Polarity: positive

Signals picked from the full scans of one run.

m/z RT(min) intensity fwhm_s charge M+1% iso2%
548.525 14.61 1.2e1 6 - - -
145.959 14.63 2.6e1 5 - - -
113.967 14.63 2.0e1 5 - - -
566.585 14.63 1.8e1 4 - - -
483.282 14.63 1.4e1 12 - - -
594.596 14.63 1.3e1 5 1 62 -
606.599 14.63 1.2e1 4 - - -
241.888 14.64 2.6e1 5 - - -
158.971 14.64 2.0e1 12 - - -
140.997 14.65 5.0e1 7 - - -
580.579 14.65 1.5e1 6 - - -
550.540 14.65 1.5e1 6 - - -
141.988 14.65 4.4e1 11 - - -
520.499 14.65 1.5e1 7 - - -
554.589 14.65 1.3e1 4 - - -
608.610 14.65 1.3e1 4 - - -
616.584 14.65 1.2e1 2 - - -
321.204 14.65 1.1e1 3 - - -
270.099 14.66 2.9e1 8 - - -
145.962 14.66 2.8e1 19 - - -
367.635 14.66 1.1e1 4 - - -
600.416 14.67 2.8e1 4 - - -
601.433 14.67 2.1e1 4 - - -
497.319 14.68 4.8e1 10 - - -
496.491 14.68 1.7e1 5 - - -
812.393 14.68 1.2e1 3 - - -
617.426 14.69 4.3e1 10 1 57 -
547.401 14.69 3.4e1 3 1 26 -
506.481 14.69 1.4e1 4 - - -
310.106 14.69 1.1e1 3 - - -
383.192 14.70 5.0e1 11 - - -
616.421 14.70 4.9e1 11 - - -
811.372 14.70 2.3e1 5 - - -
733.449 14.70 2.2e1 6 - - -
594.607 14.70 1.7e1 3 - - -
618.599 14.70 1.4e1 3 - - -
727.492 14.71 5.1e1 6 1 38 -
335.265 14.71 1.3e1 5 - - -
497.313 14.71 4.4e1 6 - - -
431.241 14.71 2.0e1 4 - - -
538.537 14.71 1.9e1 6 - - -
182.971 14.72 4.5e1 4 - - -
506.472 14.72 2.1e1 8 - - -
311.265 14.74 3.2e1 7 - - -
508.490 14.74 1.8e1 5 - - -
578.567 14.74 1.6e1 5 - - -
492.465 14.74 1.4e1 4 - - -
541.217 14.75 2.9e1 6 - - -
100.957 14.75 1.5e1 4 - - -
165.993 14.75 1.4e1 3 - - -
539.203 14.76 4.8e1 10 - - -
449.264 14.76 2.2e1 5 - - -
691.448 14.77 4.3e1 11 - - -
113.019 14.77 3.0e1 17 - - -
142.996 14.77 2.0e1 5 - - -
270.103 14.77 1.9e1 6 - - -
532.484 14.77 1.6e1 5 - - -
647.386 14.77 1.1e1 3 - - -
384.187 14.78 2.8e1 13 - - -
625.333 14.78 1.6e1 3 - - -
290.613 14.78 1.4e1 3 - - -
492.458 14.79 1.6e1 4 - - -
607.356 14.79 1.1e1 3 - - -
490.446 14.79 1.1e1 5 - - -
530.401 14.80 3.7e1 3 - - -
692.461 14.80 2.6e1 4 - - -
311.256 14.80 2.4e1 4 - - -
1082.921 14.80 1.2e1 4 - - -
674.450 14.81 3.6e1 5 - - -
383.188 14.81 3.6e1 3 - - -
141.962 14.81 2.8e1 4 - - -
431.236 14.81 2.2e1 5 - - -
536.520 14.81 2.0e1 7 - - -
590.577 14.81 1.9e1 12 - - -
540.210 14.81 1.2e1 4 - - -
507.270 14.82 3.7e1 6 - - -
144.985 14.82 2.0e1 8 - - -
564.558 14.82 1.6e1 12 - - -
582.593 14.82 1.5e1 8 - - -
165.993 14.83 2.0e1 3 - - -
580.582 14.83 2.0e1 8 - - -
610.639 14.83 1.6e1 4 - - -
648.661 14.83 1.1e1 2 - - -
602.574 14.83 1.1e1 4 - - -
186.987 14.84 4.3e1 8 - - -
284.919 14.84 4.1e1 6 - - -
632.624 14.84 1.8e1 4 - - -
593.581 14.84 1.4e1 2 - - -
539.533 14.84 1.4e1 6 - - -
534.506 14.85 2.3e1 4 - - -
566.567 14.85 2.1e1 3 - - -
599.413 14.85 2.0e1 3 - - -
604.580 14.85 1.8e1 5 - - -
616.583 14.85 1.7e1 5 - - -
596.611 14.85 1.5e1 8 - - -
314.283 14.86 2.6e1 8 - - -
539.208 14.86 2.4e1 4 - - -
138.985 14.86 1.8e1 3 - - -
182.194 14.86 1.5e1 5 - - -
115.967 14.87 2.8e1 9 - - -
496.485 14.87 2.3e1 6 - - -
594.602 14.87 1.9e1 3 - - -
506.484 14.87 1.8e1 5 - - -
142.994 14.87 2.9e1 11 - - -
590.567 14.87 1.9e1 7 - - -
574.535 14.87 1.7e1 8 - - -
114.017 14.87 1.6e1 5 - - -
470.477 14.87 1.2e1 4 - - -
115.971 14.88 3.7e1 4 - - -
186.980 14.89 3.8e1 8 - - -
578.566 14.89 1.7e1 6 - - -
548.532 14.89 1.6e1 8 - - -
224.993 14.89 1.5e1 4 - - -
146.984 14.89 1.4e1 9 - - -
313.904 14.90 1.6e1 4 - - -
447.252 14.91 2.8e1 6 - - -
505.263 14.91 2.4e1 4 - - -
536.524 14.91 2.3e1 5 - - -
485.297 14.91 2.0e1 9 - - -
453.790 14.91 1.7e1 3 - - -
156.996 14.91 1.6e1 8 - - -
256.912 14.91 1.3e1 3 - - -
241.892 14.92 3.8e1 15 - - -
618.603 14.92 1.8e1 5 - - -
511.511 14.92 1.5e1 5 - - -
449.275 14.92 1.4e1 2 - - -
100.960 14.92 1.1e1 8 - - -
241.886 14.93 4.6e1 4 - - -
648.650 14.93 1.9e1 3 - - -
508.483 14.93 1.8e1 4 - - -
561.525 14.93 1.1e1 3 - - -
566.578 14.93 2.4e1 7 - - -
158.964 14.93 2.3e1 3 - - -
579.579 14.93 1.5e1 9 - - -
524.516 14.94 3.2e1 4 - - -
314.286 14.94 2.1e1 4 - - -
154.977 14.95 2.2e1 3 - - -
512.522 14.95 1.9e1 7 - - -
581.593 14.95 1.2e1 7 - - -
637.636 14.95 1.2e1 3 - - -
539.203 14.96 2.4e1 4 - - -
302.988 14.96 1.3e1 4 - - -
528.541 14.96 1.1e1 5 - - -
560.528 14.97 2.1e1 13 - - -
599.413 14.97 2.1e1 4 - - -
576.564 14.97 1.7e1 5 - - -
182.199 14.97 1.3e1 6 - - -
354.940 14.97 1.2e1 5 - - -
530.476 14.97 1.1e1 4 - - -
540.558 14.98 2.0e1 2 - - -
178.993 14.98 1.2e1 6 - - -
507.280 14.98 2.7e1 3 - - -
496.475 14.98 2.6e1 6 - - -
554.571 14.98 2.5e1 4 - - -
674.644 14.98 1.5e1 5 - - -
594.584 14.99 1.8e1 4 - - -
339.172 15.00 2.4e1 3 - - -
595.605 15.00 1.1e1 3 - - -
245.886 15.01 4.1e1 22 - - -
113.967 15.01 4.1e1 12 - - -
256.917 15.01 2.0e1 5 - - -
335.176 15.01 2.0e1 3 - - -
646.637 15.01 1.8e1 5 - - -
336.331 15.01 1.6e1 6 - - -
537.527 15.01 1.3e1 5 - - -
514.535 15.01 1.1e1 5 - - -
241.891 15.02 4.4e1 26 - - -
508.491 15.02 2.5e1 7 - - -
606.603 15.02 2.5e1 7 - - -
520.497 15.02 2.1e1 3 - - -
504.461 15.02 1.2e1 5 - - -
546.503 15.03 2.1e1 9 - - -
526.540 15.03 1.6e1 5 - - -
505.262 15.03 1.4e1 5 - - -
456.460 15.03 1.4e1 9 - - -
110.523 15.03 1.3e1 4 - - -
541.555 15.03 1.3e1 6 - - -
115.968 15.04 4.1e1 8 - - -
354.344 15.04 2.1e1 4 - - -
596.614 15.04 1.7e1 3 - - -
648.642 15.04 1.6e1 3 - - -
643.522 15.04 1.3e1 4 - - -
142.997 15.04 3.6e1 5 - - -
548.524 15.04 2.6e1 11 - - -
566.566 15.04 2.3e1 8 - - -
494.473 15.04 2.2e1 4 - - -
590.582 15.05 2.8e1 5 - - -
562.549 15.05 2.5e1 10 1 56 -
511.506 15.05 1.8e1 4 - - -
100.959 15.05 1.8e1 7 - - -
224.993 15.05 1.2e1 5 - - -
577.548 15.05 1.1e1 8 - - -
550.539 15.06 3.0e1 12 - - -
608.610 15.06 3.0e1 4 - - -
138.982 15.07 3.9e1 7 - - -
101.509 15.07 3.9e1 40 - - -
453.797 15.07 2.5e1 8 - - -
715.197 15.07 1.4e1 5 - - -
521.496 15.07 1.3e1 5 - - -
645.616 15.07 1.2e1 4 - - -
113.969 15.08 3.8e1 3 - - -
154.967 15.08 1.2e1 6 - - -
284.915 15.09 4.1e1 14 - - -
554.564 15.09 2.4e1 6 - - -
101.969 15.09 1.5e1 8 - - -
144.988 15.09 4.4e1 13 - - -
536.524 15.09 3.4e1 9 - - -
636.649 15.09 2.1e1 8 - - -
244.894 15.09 2.0e1 5 - - -
602.586 15.09 1.9e1 6 - - -
183.973 15.09 1.8e1 9 - - -
185.995 15.09 1.7e1 6 - - -
730.531 15.09 1.2e1 4 - - -
576.551 15.10 3.5e1 12 - - -
554.579 15.10 2.6e1 7 - - -
512.525 15.10 2.3e1 10 - - -
615.416 15.10 1.9e1 4 - - -
308.304 15.11 4.3e1 3 - - -
138.986 15.11 3.0e1 6 - - -
566.577 15.11 2.8e1 3 - - -
338.350 15.11 1.8e1 7 - - -
125.972 15.11 1.7e1 13 - - -
556.590 15.11 1.7e1 5 - - -
535.503 15.11 1.6e1 6 - - -
223.991 15.12 5.2e1 7 - - -
156.991 15.12 3.1e1 4 - - -
632.617 15.12 2.1e1 7 - - -
733.447 15.12 1.4e1 4 - - -
649.652 15.12 1.3e1 7 - - -
445.326 15.12 1.3e1 4 - - -
600.562 15.12 1.3e1 7 - - -
644.634 15.12 1.3e1 4 - - -
109.521 15.12 1.3e1 5 - - -
149.031 15.12 1.2e1 3 - - -
531.393 15.12 1.1e1 4 - - -
532.493 15.13 2.3e1 10 - - -
525.529 15.13 1.8e1 4 - - -
549.526 15.13 1.8e1 8 - - -
145.961 15.14 5.0e1 21 - - -
101.012 15.14 3.5e1 24 - - -
650.660 15.14 2.3e1 7 - - -
621.630 15.14 2.0e1 5 - - -
190.008 15.14 1.8e1 4 - - -
577.561 15.14 1.7e1 5 - - -
563.533 15.14 1.6e1 3 - - -
504.469 15.14 1.3e1 4 - - -
452.414 15.14 1.2e1 4 - - -
313.910 15.14 3.2e1 18 - - -
117.964 15.14 2.2e1 11 - - -
614.585 15.14 1.8e1 3 - - -
539.214 15.14 1.5e1 10 - - -
295.900 15.14 1.5e1 9 - - -
165.994 15.15 4.4e1 7 - - -
524.520 15.15 3.2e1 5 - - -
588.555 15.15 2.2e1 5 - - -
484.492 15.15 1.8e1 8 - - -
637.660 15.15 1.6e1 6 - - -
518.492 15.15 1.4e1 4 - - -
314.276 15.15 1.4e1 5 - - -
674.677 15.15 1.3e1 3 - - -
521.492 15.15 1.2e1 7 - - -
453.792 15.16 3.2e1 10 - - -
156.996 15.16 2.3e1 8 - - -
182.194 15.16 1.7e1 7 - - -
336.324 15.16 1.5e1 4 - - -
686.662 15.16 1.4e1 6 - - -
519.478 15.16 1.4e1 6 - - -
511.508 15.16 1.4e1 8 - - -
154.972 15.17 1.5e1 4 - - -
660.643 15.17 1.3e1 3 - - -
606.603 15.18 3.1e1 6 - - -
541.554 15.18 1.4e1 6 - - -
598.628 15.18 1.4e1 6 - - -
533.490 15.18 1.4e1 5 - - -
470.482 15.18 1.2e1 4 - - -
538.540 15.19 3.3e1 12 - - -
551.540 15.19 2.5e1 7 - - -
648.653 15.19 2.3e1 8 - - -
579.570 15.19 1.5e1 4 - - -
558.507 15.19 1.2e1 6 - - -
142.994 15.20 4.5e1 5 - - -
594.609 15.20 3.3e1 5 - - -
100.962 15.20 2.7e1 8 - - -
554.570 15.20 2.2e1 3 - - -
113.521 15.20 1.9e1 25 - - -
110.521 15.20 1.8e1 20 - - -
537.534 15.20 1.6e1 3 - - -
603.576 15.20 1.3e1 7 - - -
102.508 15.20 1.3e1 7 - - -
831.521 15.20 1.2e1 5 - - -
505.261 15.20 1.2e1 5 - - -
618.423 15.20 1.1e1 3 - - -
508.484 15.20 3.2e1 4 - - -
117.961 15.20 2.6e1 3 - - -
582.603 15.20 2.6e1 10 - - -
619.589 15.20 1.5e1 4 - - -
555.587 15.20 1.4e1 8 - - -
111.281 15.20 1.2e1 8 - - -
242.894 15.20 1.2e1 4 - - -
284.919 15.21 4.1e1 5 - - -
758.574 15.21 2.1e1 4 - - -
492.458 15.21 2.0e1 7 - - -
644.630 15.21 1.9e1 7 - - -
599.429 15.21 1.7e1 4 - - -
518.478 15.21 1.6e1 8 - - -
112.967 15.21 1.4e1 4 - - -
549.531 15.21 1.4e1 5 - - -
578.570 15.22 3.8e1 14 - - -
453.786 15.22 3.4e1 11 - - -
620.610 15.22 3.4e1 5 1 56 -
140.965 15.22 3.4e1 10 - - -
146.984 15.22 3.1e1 14 - - -
618.614 15.22 2.8e1 5 - - -
636.428 15.22 2.0e1 5 - - -
535.515 15.22 1.9e1 4 - - -
185.995 15.22 1.5e1 3 - - -
109.520 15.22 1.2e1 4 - - -
178.996 15.22 1.1e1 4 - - -
576.559 15.23 3.2e1 8 - - -
560.519 15.23 3.0e1 6 - - -
494.475 15.23 2.7e1 6 - - -
824.569 15.23 2.0e1 6 - - -
616.419 15.23 2.0e1 8 - - -
715.197 15.23 1.8e1 6 - - -
676.669 15.23 1.5e1 6 - - -
188.982 15.23 1.2e1 4 - - -
142.998 15.24 3.5e1 7 - - -
526.539 15.24 2.7e1 8 - - -
615.403 15.24 2.2e1 8 - - -
644.623 15.24 1.9e1 5 - - -
633.641 15.24 1.8e1 5 - - -
147.960 15.24 1.2e1 4 - - -
608.620 15.25 3.5e1 11 - - -
829.525 15.25 3.4e1 11 1 65 -
117.965 15.25 2.4e1 20 - - -
167.993 15.25 2.3e1 14 - - -
112.084 15.25 1.4e1 6 - - -
547.511 15.25 1.4e1 2 - - -
496.499 15.25 2.6e1 4 - - -
113.968 15.26 5.1e1 41 - - -
562.540 15.26 4.3e1 12 1 37 -
510.510 15.26 3.4e1 13 - - -
590.270 15.26 2.2e1 4 - - -
656.615 15.26 2.1e1 5 - - -
592.594 15.27 3.4e1 8 - - -
507.276 15.27 3.2e1 19 - - -
540.552 15.27 2.9e1 10 - - -
604.588 15.27 2.8e1 10 - - -
506.475 15.27 2.0e1 9 - - -
577.561 15.27 1.9e1 2 - - -
621.623 15.27 1.8e1 5 - - -
674.656 15.27 1.8e1 3 - - -
662.663 15.27 1.8e1 4 - - -
688.670 15.27 1.8e1 9 - - -
595.617 15.27 1.7e1 3 - - -
468.455 15.27 1.6e1 4 - - -
165.997 15.28 5.3e1 16 - - -
554.575 15.28 3.6e1 3 - - -
646.630 15.28 2.4e1 12 - - -
558.517 15.28 2.1e1 9 - - -
547.501 15.28 1.7e1 6 - - -
128.956 15.28 1.5e1 6 - - -
619.619 15.28 1.3e1 5 - - -
401.290 15.28 1.3e1 6 - - -
678.659 15.28 1.2e1 4 - - -
136.026 15.28 1.1e1 11 - - -
138.985 15.29 3.3e1 4 - - -
453.797 15.29 3.2e1 4 - - -
650.662 15.29 2.0e1 7 - - -
354.939 15.29 1.5e1 4 - - -
427.303 15.29 1.2e1 3 - - -
114.018 15.30 3.1e1 39 - - -
537.523 15.30 2.9e1 10 - - -
534.510 15.30 2.4e1 8 - - -
575.550 15.30 2.0e1 6 - - -
684.647 15.30 1.4e1 4 - - -
670.639 15.30 1.4e1 7 - - -
423.322 15.31 3.9e1 5 - - -
524.529 15.31 3.7e1 10 - - -
156.992 15.31 1.8e1 6 - - -
539.199 15.31 1.3e1 3 - - -
568.196 15.31 3.5e1 2 - - -
595.300 15.31 2.9e1 4 - - -
140.961 15.31 2.3e1 5 - - -
286.910 15.31 2.2e1 4 - - -
614.577 15.31 1.8e1 4 - - -
584.495 15.31 1.5e1 5 - - -
528.555 15.31 1.3e1 6 - - -
559.142 15.32 4.7e1 3 - - -
441.324 15.32 3.2e1 7 - - -
565.556 15.32 2.5e1 14 - - -
137.969 15.32 1.9e1 24 - - -
573.518 15.32 1.6e1 7 - - -
500.520 15.32 1.5e1 4 - - -
645.642 15.32 1.2e1 5 - - -
622.632 15.33 3.7e1 18 - - -
520.497 15.33 2.5e1 13 - - -
600.567 15.33 2.1e1 4 - - -
544.488 15.33 1.7e1 7 - - -
509.489 15.33 1.6e1 5 - - -
